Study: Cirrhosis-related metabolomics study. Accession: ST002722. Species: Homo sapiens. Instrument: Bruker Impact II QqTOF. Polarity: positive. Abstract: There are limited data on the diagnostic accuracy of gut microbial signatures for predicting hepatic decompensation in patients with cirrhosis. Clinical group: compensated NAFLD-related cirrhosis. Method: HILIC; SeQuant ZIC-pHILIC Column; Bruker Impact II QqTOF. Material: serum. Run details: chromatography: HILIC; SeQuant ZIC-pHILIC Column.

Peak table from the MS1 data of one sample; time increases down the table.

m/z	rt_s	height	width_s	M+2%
131.123	1703	6.2e2	5	-
437.276	1703	7.0e2	5	-
459.258	1703	6.9e2	31	-
155.112	1707	6.0e2	7	-
313.148	1707	6.7e2	6	-
246.213	1709	1.7e3	72	-
339.351	1709	3.9e2	4	-
663.460	1710	6.4e2	16	-
329.217	1711	7.4e2	8	-
116.075	1712	8.9e2	22	-
497.351	1713	5.0e2	7	-
411.258	1713	1.5e3	55	-
452.285	1713	1.5e3	56	-
311.207	1713	1.3e3	14	-
166.972	1713	5.7e2	5	-
123.060	1713	5.0e2	4	-
313.153	1714	7.7e2	3	-
90.059	1715	5.2e2	6	-
497.351	1715	5.0e2	7	-
125.076	1715	7.5e2	31	-
476.285	1715	7.0e2	19	-
136.067	1715	5.2e2	4	-
172.139	1715	4.3e2	6	-
316.243	1715	4.0e2	7	-
432.246	1715	7.3e2	16	-
454.300	1715	1.1e3	73	-
111.059	1715	4.7e2	3	-
419.264	1715	4.4e2	5	-
315.239	1717	1.5e3	39	-
393.247	1717	1.3e3	79	-
387.948	1718	4.0e2	6	-
522.958	1719	6.1e2	8	-
459.257	1720	8.4e2	23	-
681.495	1720	8.1e2	21	-
115.116	1720	8.7e2	13	-
229.206	1720	7.0e2	19	-
122.086	1720	5.4e2	15	-
107.971	1722	4.7e2	4	-
121.127	1723	7.6e2	10	-
104.075	1723	5.9e2	13	-
433.243	1723	7.9e2	16	-
473.962	1724	1.2e3	6	-
680.495	1726	1.4e3	4	-
524.380	1727	5.9e2	14	-
114.096	1727	3.7e2	7	-
522.964	1727	5.4e2	5	-
90.059	1728	6.8e2	14	-
297.249	1728	6.3e2	15	-
497.349	1728	4.7e2	4	-
437.274	1729	8.7e2	68	-
72.085	1731	8.1e2	12	-
476.288	1731	5.8e2	4	-
112.969	1731	5.0e2	8	-
329.218	1732	5.9e2	10	-
166.972	1732	6.0e2	8	-
419.265	1733	5.3e2	5	-
387.947	1733	6.8e2	15	-
269.220	1734	4.6e2	7	-
72.084	1734	6.8e2	8	-
79.079	1734	6.0e2	7	-
122.101	1734	5.0e2	15	-
104.075	1734	4.8e2	6	-
164.976	1737	1.2e3	16	-
241.010	1737	7.6e2	8	-
663.464	1737	5.3e2	14	-
255.239	1738	6.0e2	6	-
250.183	1739	4.0e2	4	-
311.302	1739	1.1e3	35	-
114.096	1740	6.9e2	7	-
325.317	1741	7.2e2	34	-
297.249	1741	5.8e2	8	-
476.285	1742	5.8e2	9	-
522.962	1743	8.2e2	11	-
433.242	1743	6.3e2	5	-
229.205	1743	6.1e2	9	-
312.211	1743	4.6e2	3	-
297.285	1744	9.5e2	16	-
339.334	1744	6.4e2	4	-
497.348	1744	7.3e2	11	-
329.216	1744	4.5e2	5	-
269.257	1746	7.0e2	10	-
122.086	1746	5.8e2	14	-
294.958	1747	1.1e3	37	-
437.274	1748	7.2e2	15	-
90.059	1748	8.1e2	15	-
522.955	1748	7.4e2	5	-
229.208	1748	5.1e2	5	-
453.290	1748	3.6e2	7	-
104.075	1749	6.6e2	12	-
313.280	1749	4.1e2	5	-
325.317	1751	6.2e2	6	-
107.972	1751	6.2e2	15	-
416.225	1751	4.1e2	6	-
211.175	1751	6.2e2	9	-
128.076	1751	4.5e2	5	-
628.385	1751	4.5e2	7	-
522.962	1752	6.4e2	4	-
297.286	1753	1.3e3	128	-
269.217	1753	6.5e2	17	-
454.297	1753	4.8e2	12	-
